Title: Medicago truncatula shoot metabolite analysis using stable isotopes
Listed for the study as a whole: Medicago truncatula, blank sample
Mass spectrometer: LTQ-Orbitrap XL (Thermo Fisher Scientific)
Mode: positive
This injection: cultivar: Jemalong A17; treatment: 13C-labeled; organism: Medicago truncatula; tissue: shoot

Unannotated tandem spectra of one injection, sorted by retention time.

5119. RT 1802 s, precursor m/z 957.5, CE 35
M/Z,Height [%]
366.3,26
451.0,16
469.0,8
482.4,17
483.3,12
552.4,12
615.6,18
633.9,36
641.5,20
682.5,10
772.2,38
778.0,89
790.4,8
792.3,18
800.6,23
802.0,11
812.1,10
833.3,15
852.4,15
853.0,51
872.9,11
890.2,9
913.6,100
914.8,32
922.3,43
926.3,24
928.5,9
940.7,75

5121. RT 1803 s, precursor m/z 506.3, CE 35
M/Z,Height [%]
249.1,9
431.4,14
432.1,60
433.1,69
451.4,7
461.4,3
487.3,21
488.1,100
489.0,63

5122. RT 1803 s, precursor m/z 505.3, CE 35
M/Z,Height [%]
431.4,16
432.1,60
449.4,5
459.2,3
469.7,4
481.2,7
486.8,10
487.9,100

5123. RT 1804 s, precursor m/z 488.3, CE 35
M/Z,Height [%]
235.3,10
237.2,13
309.1,10
312.1,9
313.1,11
343.7,11
344.4,12
349.2,8
361.8,21
367.3,13
398.9,11
409.3,16
416.2,14
427.1,36
430.4,10
433.1,11
434.1,100
437.3,13
444.3,17
445.3,30
446.2,11
454.7,10
458.3,11
471.5,13
472.3,62
473.3,18
474.9,10
480.8,11

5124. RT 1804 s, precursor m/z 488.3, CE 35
M/Z,Height [%]
237.4,14
246.6,5
303.2,6
311.2,7
342.9,22
343.5,11
344.2,6
360.0,7
361.0,13
362.4,6
367.0,6
406.5,9
415.2,11
425.6,10
432.2,15
433.1,100
436.2,9
443.8,15
444.5,12
445.4,10
446.4,6
453.9,13
456.8,7
457.5,8
471.1,66
472.2,16
473.0,25
473.8,8

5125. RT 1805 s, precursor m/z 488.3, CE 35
M/Z,Height [%]
197.0,6
248.4,6
257.1,6
337.3,5
341.6,12
342.3,29
359.8,15
381.0,6
396.2,6
398.1,12
400.1,8
407.1,9
413.7,7
417.3,9
424.5,9
425.3,11
426.9,7
431.0,9
432.0,100
439.1,6
442.3,6
443.3,15
444.3,5
452.1,7
469.7,43
470.4,28
472.5,16
479.1,12

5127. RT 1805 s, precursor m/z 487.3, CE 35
M/Z,Height [%]
342.2,5
343.0,4
359.5,3
360.1,4
361.2,3
414.0,4
415.1,3
432.0,100
433.1,33
470.1,10
471.2,5

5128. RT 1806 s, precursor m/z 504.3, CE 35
M/Z,Height [%]
360.1,3
432.0,18
433.0,85
450.3,14
460.3,3
461.4,9
462.5,6
481.1,6
482.1,3
487.3,4
488.3,44
489.0,100

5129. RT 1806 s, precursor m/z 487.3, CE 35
M/Z,Height [%]
179.0,6
199.8,4
237.2,8
244.6,4
259.9,5
309.8,17
332.9,6
342.1,19
359.9,17
363.4,8
396.3,4
403.0,5
407.2,13
412.7,6
414.0,11
415.7,11
425.3,17
431.0,6
432.1,100
435.1,6
441.7,8
442.7,9
443.3,4
451.4,4
463.4,9
469.4,16
470.4,30
479.3,4

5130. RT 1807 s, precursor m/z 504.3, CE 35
M/Z,Height [%]
431.3,15
432.2,69
449.3,5
460.4,3
481.2,9
487.0,21
487.9,100

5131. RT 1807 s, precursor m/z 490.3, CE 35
M/Z,Height [%]
191.2,7
235.1,15
237.2,26
239.2,7
283.3,9
311.9,17
343.5,7
344.3,15
355.0,8
362.1,12
365.3,9
377.3,7
408.9,15
416.0,24
424.8,8
426.3,9
427.2,22
434.1,100
437.3,7
444.3,23
445.2,25
446.4,7
454.1,13
471.4,18
472.2,58
473.2,10
474.4,11
480.8,8

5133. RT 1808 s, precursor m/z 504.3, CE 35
M/Z,Height [%]
431.5,12
432.1,65
433.1,72
450.4,3
451.4,5
470.3,4
481.2,3
487.2,14
487.9,100
488.9,79

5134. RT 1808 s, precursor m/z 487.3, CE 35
M/Z,Height [%]
237.2,21
310.9,13
341.5,7
343.2,10
345.5,7
353.7,11
357.5,12
360.4,6
361.1,7
391.3,8
415.2,10
421.4,7
424.3,8
426.2,13
432.4,56
433.2,100
435.8,18
442.2,6
443.1,11
444.3,7
445.4,19
453.3,23
454.3,12
457.3,11
466.7,9
470.3,25
471.4,64
472.3,7

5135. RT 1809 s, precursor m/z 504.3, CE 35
M/Z,Height [%]
431.1,11
432.1,86
449.4,4
459.3,3
460.4,6
469.6,4
481.2,15
482.3,3
486.6,6
487.4,36
488.1,100

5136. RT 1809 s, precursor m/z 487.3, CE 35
M/Z,Height [%]
214.2,9
341.7,34
342.6,8
357.4,8
361.5,9
364.2,7
388.9,17
400.2,9
404.6,11
407.2,14
410.6,7
417.6,7
422.7,10
425.0,47
431.3,15
432.1,100
441.8,7
442.8,16
443.5,17
444.4,14
451.5,16
452.3,13
453.2,16
460.0,15
469.1,8
470.2,67
471.2,11
479.5,13

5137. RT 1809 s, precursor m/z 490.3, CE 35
M/Z,Height [%]
156.0,8
237.3,44
267.0,9
283.2,15
344.1,17
359.1,10
362.3,9
369.3,11
380.8,9
397.4,15
409.3,17
416.1,14
427.1,34
433.9,84
434.6,8
437.2,9
441.4,8
443.8,14
444.8,18
445.6,19
446.4,24
449.1,10
454.2,9
455.2,13
471.4,22
472.3,100
473.1,7
481.2,26

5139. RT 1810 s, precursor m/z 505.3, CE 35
M/Z,Height [%]
249.2,4
360.4,3
430.5,15
431.2,61
432.1,79
450.4,4
459.2,5
460.4,3
461.4,3
468.7,4
469.7,5
481.2,5
484.4,4
486.1,20
486.9,93
488.0,100

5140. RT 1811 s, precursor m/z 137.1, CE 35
M/Z,Height [%]
81.0,4
90.0,100
91.1,4
95.0,7
119.0,5
120.1,7

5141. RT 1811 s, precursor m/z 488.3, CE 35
M/Z,Height [%]
197.0,19
238.2,17
300.0,15
327.3,15
342.1,34
345.4,34
389.3,24
390.3,21
395.7,18
400.0,18
401.2,22
407.2,32
414.3,28
423.3,24
423.9,25
425.2,57
430.3,15
432.1,100
434.5,35
441.1,17
442.3,14
443.3,54
444.3,37
456.4,23
469.8,69
470.5,89
471.2,19
478.9,35

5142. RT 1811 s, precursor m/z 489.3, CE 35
M/Z,Height [%]
237.3,12
249.3,8
310.8,17
335.4,11
343.1,17
363.1,8
408.5,8
415.2,9
423.5,8
425.3,16
426.5,10
433.1,39
435.5,14
436.4,10
443.2,14
444.4,30
445.3,15
453.4,16
454.3,21
457.4,11
459.6,9
466.1,11
468.5,10
470.7,62
471.4,100
472.5,39
477.0,14
480.7,12

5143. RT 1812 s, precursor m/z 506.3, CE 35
M/Z,Height [%]
288.2,5
311.6,3
360.3,4
361.2,4
407.4,3
415.0,5
432.9,70
443.8,3
449.5,4
450.4,3
452.4,5
460.3,4
461.2,10
474.2,4
481.2,7
488.3,69
489.0,100

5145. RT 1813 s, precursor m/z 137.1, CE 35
M/Z,Height [%]
81.0,7
89.0,27
90.0,100
91.1,6
95.0,6
109.1,3
119.0,8
120.0,9

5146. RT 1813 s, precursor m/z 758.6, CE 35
M/Z,Height [%]
487.3,6
496.6,5
502.7,11
509.5,9
539.5,4
600.5,3
670.5,4
671.6,4
672.8,10
695.3,6
712.3,9
713.5,100
714.5,99
715.6,8
722.1,8
726.2,8
727.1,3
729.9,4
736.4,3
740.1,22
741.7,5

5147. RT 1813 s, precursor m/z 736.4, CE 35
M/Z,Height [%]
231.4,4
275.3,23
315.2,9
319.1,4
337.3,4
355.3,4
425.3,54
426.4,9
443.1,100
444.3,14
692.4,5
719.4,4

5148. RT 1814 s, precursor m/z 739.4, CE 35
M/Z,Height [%]
231.2,6
257.2,3
275.2,27
276.3,4
315.2,10
319.3,5
355.3,5
425.3,55
426.3,13
427.2,3
443.2,100
444.2,33
445.2,9
694.1,5
721.3,5

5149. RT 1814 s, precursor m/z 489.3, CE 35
M/Z,Height [%]
216.5,13
237.3,13
247.3,14
263.4,16
309.1,10
354.2,13
379.2,14
386.5,9
391.3,10
395.2,13
403.0,17
405.6,11
418.1,10
428.2,31
432.9,20
438.4,12
445.4,17
446.5,70
447.5,16
455.4,10
456.3,20
458.5,10
461.4,15
466.5,11
469.3,9
473.2,100
474.2,15
482.0,13

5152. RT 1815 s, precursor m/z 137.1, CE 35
M/Z,Height [%]
81.1,3
90.0,100
91.0,4
95.1,7
119.0,4
120.0,6

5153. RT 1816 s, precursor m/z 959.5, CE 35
M/Z,Height [%]
332.3,33
458.4,34
478.7,33
490.8,43
523.6,37
542.1,39
567.2,69
604.5,57
669.4,32
690.3,47
706.0,27
726.2,33
737.1,26
753.1,45
763.3,36
778.6,52
800.0,43
811.5,39
833.7,26
855.4,72
856.8,25
897.3,36
913.4,35
914.4,54
915.7,90
923.8,25
928.6,69
942.1,100

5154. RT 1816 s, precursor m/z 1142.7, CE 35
M/Z,Height [%]
514.6,32
559.4,15
560.4,14
573.3,28
584.3,23
614.2,35
763.0,14
784.6,31
789.3,20
840.4,19
864.4,25
868.7,23
933.6,21
935.6,39
952.2,21
959.7,40
976.6,17
993.8,19
994.6,19
1012.1,27
1038.0,22
1054.3,19
1064.6,49
1081.3,36
1084.0,47
1099.4,74
1100.5,100
1126.5,43

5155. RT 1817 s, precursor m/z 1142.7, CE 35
M/Z,Height [%]
478.2,18
496.4,19
515.3,39
585.1,19
617.3,56
675.5,18
723.7,34
851.3,36
872.8,28
940.4,25
974.0,33
991.7,100
994.5,65
995.7,38
999.8,18
1017.5,22
1053.6,22
1065.3,19
1067.5,50
1070.7,21
1080.0,30
1081.4,18
1084.7,21
1098.4,46
1101.3,19
1107.3,19
1123.1,58
1125.4,75

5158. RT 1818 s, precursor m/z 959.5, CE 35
M/Z,Height [%]
321.3,20
357.5,20
424.1,27
441.3,16
457.8,35
497.1,25
554.3,27
590.6,29
603.3,14
616.4,48
633.2,63
633.9,19
636.7,29
637.8,18
644.9,20
689.1,17
710.0,15
747.7,29
773.5,47
813.3,100
814.2,60
825.5,33
828.7,33
871.8,20
902.9,14
905.6,36
915.8,66
942.3,63

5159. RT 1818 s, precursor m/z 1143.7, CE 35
M/Z,Height [%]
451.8,68
519.3,43
545.3,23
584.2,22
644.4,51
653.3,14
712.5,24
718.3,62
861.0,51
917.5,23
923.3,84
939.7,40
948.7,19
964.2,40
966.9,46
973.8,27
979.2,38
987.1,53
996.4,36
1044.0,26
1082.5,100
1083.6,35
1084.7,55
1090.4,45
1099.4,19
1100.3,28
1115.3,34
1127.5,17

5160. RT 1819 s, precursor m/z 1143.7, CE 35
M/Z,Height [%]
456.4,6
594.3,17
674.3,15
686.4,24
698.1,9
726.0,25
734.0,24
806.6,46
824.4,11
836.3,8
917.8,15
935.7,21
994.6,14
995.6,41
1000.6,58
1008.1,36
1009.6,63
1012.9,22
1043.5,5
1045.4,29
1052.5,32
1059.6,14
1070.7,19
1076.5,24
1081.7,31
1099.6,100
1100.7,24
1126.3,24

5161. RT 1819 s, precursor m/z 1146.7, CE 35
M/Z,Height [%]
426.6,14
438.4,24
520.4,19
538.3,36
628.7,15
646.5,18
661.4,23
738.3,26
838.4,39
865.9,14
876.4,20
915.8,26
944.2,25
995.0,22
995.8,65
1000.0,63
1040.4,27
1068.3,17
1083.0,39
1083.7,22
1090.3,27
1100.1,26
1101.7,34
1102.9,18
1108.7,100
1110.7,26
1113.2,18
1128.7,31

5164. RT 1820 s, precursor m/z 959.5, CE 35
M/Z,Height [%]
457.7,24
458.3,48
495.6,17
615.1,30
616.4,59
617.4,17
620.8,22
633.3,36
645.3,23
686.4,24
730.7,24
758.5,17
767.4,18
779.2,22
813.5,100
814.4,67
828.4,39
856.5,17
875.1,21
890.7,23
913.5,20
914.5,29
915.2,54
916.2,18
928.5,19
931.4,25
942.6,46
950.6,25

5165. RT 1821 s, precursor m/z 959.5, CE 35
M/Z,Height [%]
356.1,33
404.3,31
511.4,22
526.1,18
583.0,22
622.9,26
635.6,25
655.7,20
662.5,29
721.5,23
730.5,16
753.4,92
769.4,31
775.9,23
793.2,39
815.1,100
833.6,17
852.5,43
854.5,16
866.1,21
893.4,41
900.8,22
915.4,47
916.7,92
925.6,38
934.5,54
943.2,81
944.2,30

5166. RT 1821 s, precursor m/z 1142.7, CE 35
M/Z,Height [%]
341.9,13
469.6,14
513.3,12
567.3,34
705.4,22
722.2,28
770.5,24
787.4,28
794.7,26
818.6,37
830.8,33
836.6,15
851.4,100
886.5,12
986.7,35
994.6,22
995.3,13
995.9,16
1000.6,21
1018.7,35
1027.7,21
1043.1,44
1059.8,16
1081.6,63
1082.5,35
1083.4,12
1126.0,29
1127.5,17

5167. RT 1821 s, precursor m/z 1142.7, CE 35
M/Z,Height [%]
353.1,12
358.2,7
412.1,44
423.6,29
510.6,11
514.3,62
685.3,11
748.5,26
790.5,19
793.8,8
794.7,31
857.4,23
871.4,23
955.8,73
994.0,20
995.6,52
997.0,74
998.6,7
1008.0,32
1025.0,20
1043.7,14
1054.1,16
1063.6,100
1097.4,9
1098.7,18
1106.0,53
1125.7,35

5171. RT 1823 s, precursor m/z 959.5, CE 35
M/Z,Height [%]
440.5,25
576.5,32
589.0,40
613.6,24
616.4,72
617.4,41
629.2,28
634.7,56
643.6,31
655.6,48
679.5,27
737.6,35
780.8,32
786.2,30
799.5,55
813.8,50
815.3,74
817.5,44
830.4,32
898.2,26
899.5,84
900.8,29
903.4,100
915.8,57
916.7,35
929.4,31
942.8,92
943.9,96

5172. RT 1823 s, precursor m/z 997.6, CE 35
M/Z,Height [%]
336.2,18
422.5,12
471.1,19
482.8,20
497.2,16
520.1,13
525.3,26
573.7,24
575.7,16
629.4,19
647.3,46
691.4,63
708.5,19
733.3,18
750.4,18
756.7,24
757.6,30
770.1,25
820.6,12
853.4,26
923.8,100
924.7,47
927.6,19
936.8,31
955.2,25
968.0,13
979.5,19
980.9,59

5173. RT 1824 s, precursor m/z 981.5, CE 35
M/Z,Height [%]
299.2,4
331.3,27
391.2,3
415.3,26
427.1,16
445.3,36
489.3,25
497.6,4
507.2,100
525.3,3
673.4,10
835.5,48

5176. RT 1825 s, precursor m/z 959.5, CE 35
M/Z,Height [%]
439.6,26
440.4,20
457.0,25
569.3,18
576.4,17
597.2,20
616.2,21
618.6,22
633.0,29
634.1,29
655.4,46
797.4,74
813.3,61
814.2,48
828.2,22
829.2,100
859.6,39
872.6,19
882.4,33
897.6,14
899.4,53
902.4,47
921.9,18
927.8,38
941.1,29
941.8,23
943.1,19
943.7,20

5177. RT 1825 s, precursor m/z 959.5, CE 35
M/Z,Height [%]
293.2,6
597.6,6
616.4,16
620.6,6
637.1,7
655.6,100
656.6,10
688.7,9
698.0,12
705.7,16
764.6,5
783.0,8
788.3,10
813.8,7
814.8,6
830.1,73
841.7,8
859.6,18
873.4,28
899.6,83
901.0,70
901.9,5
902.6,5
903.6,17
917.6,5
943.4,49
944.4,16
950.7,9

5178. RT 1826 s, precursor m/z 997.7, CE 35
M/Z,Height [%]
377.3,30
479.5,29
482.4,30
629.3,62
644.0,46
647.5,33
676.3,28
727.6,30
732.5,41
737.6,61
800.6,66
806.3,86
831.7,64
843.4,74
847.1,40
848.2,29
850.9,96
862.0,42
868.5,46
897.2,42
911.6,68
923.3,100
939.4,33
940.0,31
954.0,90
954.9,34
963.5,64
966.2,38

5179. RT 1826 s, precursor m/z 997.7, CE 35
M/Z,Height [%]
359.0,31
407.2,30
505.3,56
576.6,25
597.1,18
602.8,71
643.4,23
649.8,24
685.2,50
689.2,39
690.3,100
707.2,21
732.5,59
768.0,55
804.4,21
822.4,63
830.6,24
834.7,24
847.7,28
852.1,32
867.6,42
910.7,90
922.6,33
925.0,66
925.7,18
962.3,74
966.6,27
979.7,26

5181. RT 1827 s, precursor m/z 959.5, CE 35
M/Z,Height [%]
421.4,11
439.3,25
457.3,43
579.3,3
597.5,12
615.3,55
621.1,14
632.4,7
633.0,42
650.7,6
651.3,4
779.2,4
797.1,11
812.7,17
813.3,100

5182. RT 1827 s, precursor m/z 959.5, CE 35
M/Z,Height [%]
440.4,14
457.4,15
514.4,11
587.5,14
598.4,18
615.7,17
623.6,18
633.9,30
645.3,36
655.4,56
813.9,36
814.5,25
817.7,21
828.5,14
829.3,96
841.8,11
853.2,15
872.4,33
899.5,100
901.5,14
902.2,19
903.5,15
915.5,18
916.7,11
926.0,16
941.3,28
942.4,22
943.4,17

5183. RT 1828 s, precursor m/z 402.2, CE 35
M/Z,Height [%]
132.1,13
133.1,6
238.0,39
239.2,56
247.2,4
255.2,4
256.1,14
257.2,22
264.4,14
265.4,11
316.4,3
317.3,3
330.3,4
338.5,29
339.2,28
340.4,5
341.3,36
350.1,42
351.1,73
358.5,7
359.3,15
360.3,6
367.4,13
368.1,72
369.0,100
386.2,3

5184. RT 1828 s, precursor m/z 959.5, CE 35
M/Z,Height [%]
472.3,5
575.4,3
597.7,4
613.9,7
637.4,10
638.7,5
647.2,5
655.6,100
656.5,15
681.8,7
697.3,5
735.5,3
799.2,4
808.5,4
815.4,5
817.3,14
822.5,3
830.1,26
859.6,7
873.5,4
899.6,86
900.6,10
901.7,9
916.7,7
925.5,4
929.2,5
943.7,10
944.5,3

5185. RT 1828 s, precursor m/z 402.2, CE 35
M/Z,Height [%]
131.0,7
132.0,8
133.2,3
220.1,4
237.1,23
238.1,70
254.4,4
255.2,11
256.2,19
263.3,4
264.3,4
265.4,4
328.9,4
337.5,12
338.2,15
339.0,10
349.2,24
350.1,77
357.1,6
358.3,7
359.3,4
366.4,6
367.2,51
368.0,100
384.5,5
385.5,4

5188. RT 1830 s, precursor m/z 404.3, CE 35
M/Z,Height [%]
132.0,13
133.1,7
237.2,8
238.2,35
239.1,61
247.1,4
255.6,6
256.3,15
257.2,15
264.0,7
264.9,9
265.9,9
316.5,4
317.5,4
329.4,5
330.2,4
338.6,31
339.3,16
340.7,9
341.3,36
350.1,35
351.1,74
359.3,16
360.3,4
367.2,9
368.0,76
369.1,100
386.2,4
